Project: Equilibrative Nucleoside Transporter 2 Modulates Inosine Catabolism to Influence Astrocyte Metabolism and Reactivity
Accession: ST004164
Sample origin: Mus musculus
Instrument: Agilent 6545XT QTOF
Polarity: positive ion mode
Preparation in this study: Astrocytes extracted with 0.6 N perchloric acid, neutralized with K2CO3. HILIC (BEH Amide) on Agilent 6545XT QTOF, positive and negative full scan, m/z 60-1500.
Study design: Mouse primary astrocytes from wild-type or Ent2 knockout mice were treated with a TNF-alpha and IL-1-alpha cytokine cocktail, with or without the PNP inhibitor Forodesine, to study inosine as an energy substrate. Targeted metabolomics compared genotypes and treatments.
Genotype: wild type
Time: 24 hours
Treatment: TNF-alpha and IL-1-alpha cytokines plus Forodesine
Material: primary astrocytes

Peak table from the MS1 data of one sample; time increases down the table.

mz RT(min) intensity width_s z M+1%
56.049 1.46 3.8e2 2 - -
165.091 1.46 3.8e2 11 - -
141.065 1.46 3.1e2 6 - -
252.157 1.47 4.7e2 5 - -
83.050 1.47 4.0e2 5 - -
193.121 1.47 3.7e2 8 - -
336.974 1.47 3.7e2 3 - -
250.986 1.47 3.7e2 8 - -
117.110 1.47 3.3e2 3 - -
170.091 1.47 3.0e2 4 - -
283.949 1.48 1.4e3 5 - -
111.044 1.48 6.3e2 7 - -
383.989 1.48 4.2e2 4 - -
126.055 1.48 3.4e2 7 - -
96.080 1.49 4.5e2 4 - -
235.119 1.49 4.4e2 5 - -
327.179 1.49 3.4e2 7 - -
199.191 1.49 2.8e2 5 - -
203.089 1.49 2.6e2 4 - -
241.030 1.50 8.9e2 5 - -
169.097 1.50 5.9e2 6 - -
222.113 1.50 4.3e2 34 - -
371.264 1.50 4.2e2 6 - -
85.028 1.50 3.6e2 8 - -
308.138 1.50 3.6e2 4 - -
413.263 1.50 2.9e2 6 - -
300.968 1.51 1.3e3 8 - -
116.071 1.51 4.0e2 17 - -
322.950 1.51 3.8e2 4 - -
546.998 1.51 3.2e2 2 - -
263.012 1.51 8.4e2 7 - -
421.328 1.51 4.6e2 24 - -
363.161 1.51 3.0e2 6 - -
467.246 1.52 5.5e2 4 - -
306.976 1.52 4.2e2 5 - -
85.910 1.53 2.8e2 5 - -
150.112 1.55 1.3e3 10 - -
129.023 1.55 1.1e3 7 - -
94.065 1.55 3.8e2 8 - -
143.117 1.55 2.6e2 3 - -
205.119 1.56 4.6e2 10 - -
143.030 1.56 4.4e2 7 - -
120.055 1.56 3.0e2 7 - -
213.032 1.57 1.0e3 8 - -
132.101 1.57 3.1e2 6 - -
159.007 1.57 2.5e2 5 - -
73.084 1.58 5.1e2 26 - -
288.288 1.59 3.4e2 14 - -
199.192 1.60 3.3e2 4 - -
208.100 1.60 3.1e2 7 - -
80.050 1.61 9.2e2 11 - -
198.148 1.61 3.6e2 9 - -
149.082 1.62 5.7e2 11 - -
130.086 1.64 6.8e2 19 - -
110.058 1.64 3.4e2 11 - -
168.065 1.65 8.5e2 12 - -
245.094 1.65 3.1e2 4 - -
181.123 1.66 3.2e2 13 - -
84.045 1.66 1.2e3 11 - -
98.060 1.66 4.9e2 7 - -
112.095 1.66 3.8e2 13 - -
99.055 1.67 3.5e2 14 - -
144.085 1.68 1.0e3 10 - -
85.910 1.68 3.1e2 9 - -
149.096 1.68 2.7e2 4 - -
250.987 1.68 2.6e2 3 - -
200.037 1.70 1.1e3 9 - -
82.040 1.70 5.1e2 7 - -
157.169 1.70 4.5e2 34 - -
141.091 1.70 4.2e2 18 - -
228.194 1.70 3.4e2 5 - -
155.107 1.70 3.0e2 4 - -
350.028 1.70 2.7e2 4 - -
262.980 1.70 2.6e2 5 - -
144.011 1.71 4.3e2 12 - -
142.141 1.71 2.8e2 3 - -
160.901 1.71 9.3e2 22 - -
105.953 1.71 4.8e2 15 - -
85.065 1.71 3.6e2 16 - -
235.019 1.72 4.1e2 7 - -
560.414 1.72 3.3e2 3 - -
178.134 1.73 1.4e3 7 - -
153.091 1.73 5.0e2 31 - -
200.094 1.76 8.9e2 18 - -
157.086 1.76 3.2e2 11 - -
223.976 1.76 7.0e2 16 - -
241.003 1.76 4.3e2 13 - -
198.111 1.76 3.2e2 8 - -
211.133 1.77 3.3e2 7 - -
82.998 1.78 5.5e2 40 - -
96.080 1.78 5.3e2 21 - -
251.981 1.78 4.2e2 14 - -
202.105 1.78 2.8e2 4 - -
103.955 1.79 1.2e3 15 - -
237.195 1.79 4.4e2 24 - -
317.200 1.80 5.5e2 2 - -
59.049 1.80 3.4e2 5 - -
112.095 1.80 3.1e2 6 - -
167.106 1.81 8.1e2 13 - -
103.051 1.81 5.7e2 3 - -
79.054 1.81 4.1e2 18 - -
466.220 1.81 3.3e2 6 - -
250.891 1.81 2.9e2 12 - -
152.070 1.81 7.1e2 10 - -
142.122 1.81 3.8e2 5 - -
181.058 1.81 3.2e2 5 - -
132.102 1.81 3.1e2 6 - -
169.133 1.81 2.9e2 6 - -
93.044 1.82 1.1e3 11 - -
427.376 1.82 4.4e2 20 - -
122.081 1.83 9.9e2 18 - -
70.065 1.83 5.9e2 10 - -
339.140 1.83 3.9e2 7 - -
126.077 1.83 3.2e2 4 - -
110.096 1.84 7.9e2 26 - -
198.196 1.84 5.8e2 19 - -
370.106 1.84 4.0e2 6 - -
118.122 1.84 3.6e2 6 - -
143.154 1.84 2.4e2 3 - -
247.074 1.85 9.1e2 11 - -
86.071 1.85 6.3e2 9 - -
55.054 1.85 5.1e2 16 - -
179.117 1.85 4.6e2 5 - -
100.077 1.85 3.2e2 5 - -
196.144 1.86 6.8e2 4 - -
83.085 1.86 5.4e2 6 - -
183.102 1.86 4.4e2 20 - -
226.082 1.86 1.5e3 9 - -
290.122 1.86 4.7e2 7 - -
175.001 1.86 4.6e2 4 - -
155.070 1.86 3.9e2 20 - -
181.123 1.86 3.4e2 3 - -
152.022 1.86 3.1e2 4 - -
80.948 1.87 9.0e2 2 - -
253.061 1.87 7.8e2 2 - -
376.182 1.87 7.4e2 4 - -
100.113 1.87 4.8e2 4 - -
250.987 1.87 4.0e2 4 - -
103.086 1.88 1.4e3 6 - -
246.170 1.88 1.3e3 6 - -
213.068 1.88 1.2e3 4 - -
272.185 1.88 8.9e2 7 - -
96.922 1.88 5.6e2 3 - -
120.019 1.88 5.3e2 4 - -
330.056 1.88 4.3e2 6 - -
123.116 1.88 4.2e2 16 - -
352.043 1.88 4.1e2 2 - -
157.133 1.88 3.7e2 3 - -
299.015 1.88 3.6e2 6 - -
182.030 1.88 3.4e2 2 - -
228.194 1.88 3.2e2 8 - -
185.074 1.88 3.1e2 2 - -
207.025 1.88 2.9e2 3 - -
201.087 1.89 1.5e3 4 - -
149.023 1.89 1.0e3 3 - -
112.895 1.89 8.9e2 3 - -
181.999 1.89 7.0e2 2 - -
399.346 1.89 6.2e2 14 - -
129.102 1.89 5.9e2 38 - -
225.035 1.89 5.6e2 3 - -
183.996 1.89 5.3e2 3 - -
244.011 1.89 5.3e2 6 - -
156.139 1.89 5.0e2 9 - -
425.362 1.89 4.7e2 17 - -
240.101 1.89 3.5e2 5 - -
85.028 1.89 3.1e2 6 - -
185.165 1.90 1.0e3 5 - -
118.065 1.90 8.7e2 2 - -
141.010 1.90 8.4e2 3 - -
165.009 1.90 7.3e2 4 - -
183.021 1.90 6.4e2 2 - -
391.283 1.90 6.0e2 20 - -
717.057 1.90 4.5e2 3 - -
446.052 1.91 1.4e3 5 - -
713.064 1.91 1.1e3 3 - -
444.055 1.91 8.9e2 5 - -
715.061 1.91 8.7e2 4 - -
711.067 1.91 7.9e2 4 - -
393.049 1.91 7.8e2 8 - -
499.055 1.91 7.3e2 5 - -
497.058 1.91 6.6e2 5 - -
448.049 1.91 6.6e2 6 - -
501.052 1.91 5.6e2 5 - -
442.058 1.91 4.0e2 3 - -
389.055 1.91 3.7e2 4 - -
391.052 1.91 1.1e3 8 - -
709.068 1.91 3.6e2 2 - -
395.047 1.93 4.5e2 7 - -
554.055 1.93 4.1e2 8 - -
552.058 1.95 4.7e2 10 - -
73.034 2.01 3.2e2 10 - -
1196.081 2.01 5.3e2 12 - -
1194.084 2.01 5.0e2 12 - -
1192.087 2.01 4.3e2 12 - -
90.060 2.03 9.6e2 14 - -
141.067 2.04 1.4e3 13 - -
1190.090 2.04 2.8e2 5 - -
126.037 2.06 6.5e2 12 - -
71.037 2.06 1.0e3 15 - -
196.066 2.06 6.2e2 13 - -
